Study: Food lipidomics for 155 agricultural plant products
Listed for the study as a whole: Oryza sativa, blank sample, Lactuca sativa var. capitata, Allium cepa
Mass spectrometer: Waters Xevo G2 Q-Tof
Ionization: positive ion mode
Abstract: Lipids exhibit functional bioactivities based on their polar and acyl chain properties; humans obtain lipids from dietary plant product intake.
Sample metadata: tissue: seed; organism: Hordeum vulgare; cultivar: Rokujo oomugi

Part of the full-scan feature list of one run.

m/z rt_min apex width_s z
409.256 0.56 1.7e3 6 -
209.120 0.56 1.2e3 6 -
253.147 0.56 1.1e3 3 -
269.178 0.56 1.0e3 2 -
295.224 0.56 9.3e2 5 -
129.103 0.56 9.2e2 2 -
257.136 0.56 8.7e2 2 -
269.137 0.56 8.6e2 2 -
311.143 0.56 7.7e2 2 -
272.149 0.56 6.6e2 2 -
181.117 0.56 6.4e2 2 -
157.079 0.56 9.6e2 2 -
209.145 0.56 7.1e2 2 -
190.953 0.57 1.0e3 3 -
291.194 0.57 6.9e2 2 -
283.153 0.57 6.8e2 4 -
243.130 0.57 6.8e2 3 -
185.083 0.57 1.0e3 4 -
139.078 0.57 7.8e2 15 -
249.209 0.58 1.1e3 6 -
199.135 0.58 1.0e3 2 -
255.199 0.58 6.5e2 2 -
215.129 0.58 6.4e2 3 -
353.231 0.58 8.0e2 5 -
269.141 0.58 7.9e2 4 -
151.098 0.58 7.8e2 6 -
309.207 0.58 7.5e2 2 -
123.077 0.58 6.4e2 2 -
171.148 0.58 1.6e3 16 -
318.186 0.58 9.5e2 2 -
260.154 0.58 9.1e2 2 -
199.099 0.58 7.3e2 15 -
267.157 0.58 6.7e2 3 -
209.113 0.58 6.5e2 3 -
223.170 0.58 6.0e2 3 -
123.120 0.58 5.9e2 3 -
205.087 0.59 1.2e3 2 -
370.265 0.59 5.8e2 2 -
185.121 0.60 1.1e3 3 -
228.199 0.60 1.5e3 1 -
195.138 0.60 1.0e3 2 -
241.144 0.60 9.7e2 6 -
153.091 0.60 9.4e2 31 -
225.112 0.60 9.2e2 6 -
257.141 0.60 8.1e2 3 -
215.164 0.60 6.4e2 7 -
229.192 0.60 6.0e2 3 -
115.076 0.61 8.1e2 9 -
309.200 0.61 6.5e2 2 -
253.143 0.62 1.1e3 4 -
370.270 0.62 7.7e2 2 -
170.129 0.62 1.5e3 57 -
205.083 0.62 7.9e2 2 -
246.172 0.63 1.0e3 7 -
293.210 0.63 9.7e2 16 -
137.097 0.63 9.6e2 2 -
119.089 0.63 9.3e2 13 -
291.188 0.63 6.2e2 2 -
258.172 0.63 8.5e2 2 -
187.095 0.63 7.0e2 6 -
255.194 0.63 6.7e2 4 -
358.296 0.64 1.1e3 4 -
167.106 0.64 9.7e2 6 -
215.131 0.64 8.0e2 4 -
346.224 0.64 7.6e2 6 -
229.110 0.64 7.3e2 11 -
248.152 0.64 6.4e2 4 -
239.198 0.64 6.3e2 2 -
127.113 0.64 6.0e2 4 -
261.181 0.65 8.4e2 4 -
280.162 0.65 7.8e2 10 -
269.174 0.65 7.1e2 4 -
227.196 0.65 6.7e2 3 -
255.122 0.65 6.6e2 3 -
239.160 0.65 6.2e2 4 -
195.134 0.65 1.2e3 6 -
209.114 0.65 8.3e2 5 -
267.161 0.65 6.9e2 5 -
295.193 0.65 5.9e2 4 -
149.931 0.66 1.7e3 43 -
258.133 0.66 7.4e2 4 -
251.193 0.66 6.3e2 6 -
395.299 0.68 2.0e3 8 1
139.050 0.68 1.0e3 14 -
373.293 0.68 9.3e2 9 -
195.099 0.68 7.1e2 5 -
272.158 0.68 7.0e2 4 -
185.079 0.68 6.6e2 7 -
253.141 0.69 9.4e2 5 -
395.294 0.71 2.0e3 9 1
213.112 0.71 1.5e3 29 -
427.244 0.71 1.0e3 9 -
237.158 0.71 9.8e2 8 -
101.062 0.71 5.9e2 8 -
139.074 0.72 9.8e2 10 -
267.156 0.72 9.3e2 5 -
243.128 0.72 5.9e2 8 -
536.336 0.73 2.0e3 11 -
260.150 0.73 1.3e3 7 -
246.167 0.73 9.3e2 10 -
318.191 0.73 9.0e2 5 -
241.182 0.73 8.3e2 7 -
185.083 0.73 6.7e2 7 -
215.128 0.73 6.0e2 7 -
353.268 0.75 1.7e3 8 -
188.959 0.75 1.5e3 17 -
229.145 0.75 1.5e3 8 -
209.118 0.75 1.0e3 8 -
195.139 0.75 9.2e2 8 -
223.131 0.75 7.7e2 12 -
269.139 0.75 7.5e2 6 -
129.102 0.76 8.9e2 11 -
237.185 0.76 6.6e2 5 -
185.118 0.78 9.1e2 12 -
267.124 0.78 8.9e2 5 -
420.333 0.78 8.2e2 9 -
297.241 0.78 7.0e2 10 -
155.107 0.78 1.5e3 15 -
277.214 0.78 1.3e3 7 -
255.196 0.78 7.8e2 8 -
243.125 0.78 7.8e2 11 -
537.333 0.78 6.6e2 11 -
225.186 0.78 6.0e2 3 -
262.167 0.79 9.0e2 4 -
253.181 0.79 9.0e2 14 -
304.177 0.79 8.6e2 6 -
260.146 0.80 1.3e3 2 -
244.154 0.80 1.2e3 6 -
241.143 0.80 7.6e2 10 -
241.103 0.80 6.9e2 2 -
181.122 0.80 5.9e2 4 -
269.247 0.80 1.2e3 11 -
239.161 0.80 8.2e2 2 -
223.141 0.80 8.0e2 2 -
292.278 0.80 6.8e2 2 -
199.136 0.80 6.1e2 8 -
225.149 0.81 1.3e3 2 -
274.168 0.81 1.0e3 6 -
244.157 0.81 9.8e2 14 -
127.076 0.81 9.7e2 6 -
211.095 0.81 8.7e2 6 -
267.147 0.81 8.6e2 3 -
237.176 0.81 7.1e2 3 -
165.090 0.81 6.0e2 5 -
139.114 0.81 5.9e2 8 -
245.138 0.81 7.3e2 8 -
199.172 0.81 6.7e2 14 -
251.130 0.81 6.6e2 1 -
204.128 0.81 5.9e2 10 -
243.118 0.82 6.0e2 2 -
149.933 0.82 1.4e3 5 -
262.164 0.82 1.3e3 3 -
195.139 0.82 1.3e3 2 -
201.113 0.82 1.2e3 16 -
101.060 0.82 8.6e2 12 -
333.209 0.82 8.1e2 2 -
229.111 0.82 7.9e2 6 -
209.120 0.82 1.2e3 3 -
109.103 0.82 8.7e2 2 -
253.145 0.82 8.6e2 6 -
195.100 0.82 7.7e2 3 -
155.073 0.82 5.9e2 2 -
283.184 0.82 5.8e2 2 -
205.086 0.83 1.0e3 2 -
292.267 0.83 6.9e2 2 -
139.046 0.83 1.8e3 2 -
213.114 0.83 1.2e3 3 -
244.155 0.83 8.9e2 3 -
209.155 0.83 8.6e2 3 -
243.128 0.83 8.1e2 2 -
197.154 0.83 8.1e2 14 -
283.157 0.83 5.8e2 5 -
185.119 0.84 1.0e3 4 -
351.246 0.84 7.7e2 2 -
273.261 0.84 7.4e2 3 -
181.083 0.84 7.1e2 2 -
187.098 0.84 5.8e2 2 -
223.135 0.84 8.1e2 4 -
195.122 0.84 7.5e2 2 -
197.120 0.85 1.1e3 3 -
119.092 0.85 7.8e2 10 -
229.144 0.85 1.5e3 11 -
239.201 0.85 6.7e2 3 -
253.140 0.85 1.3e3 3 -
260.149 0.85 1.2e3 3 -
187.094 0.85 6.4e2 3 -
239.165 0.85 6.0e2 6 -
255.161 0.86 1.2e3 9 -
139.052 0.86 9.9e2 3 -
137.095 0.86 6.5e2 3 -
121.101 0.86 5.8e2 1 -
225.109 0.86 1.1e3 3 -
115.076 0.86 9.2e2 9 -
269.251 0.86 8.8e2 2 -
185.081 0.86 7.8e2 4 -
215.130 0.86 7.4e2 3 -
239.131 0.87 1.1e3 7 -
354.269 0.87 1.0e3 5 -
246.171 0.87 9.4e2 8 -
181.123 0.87 6.6e2 5 -
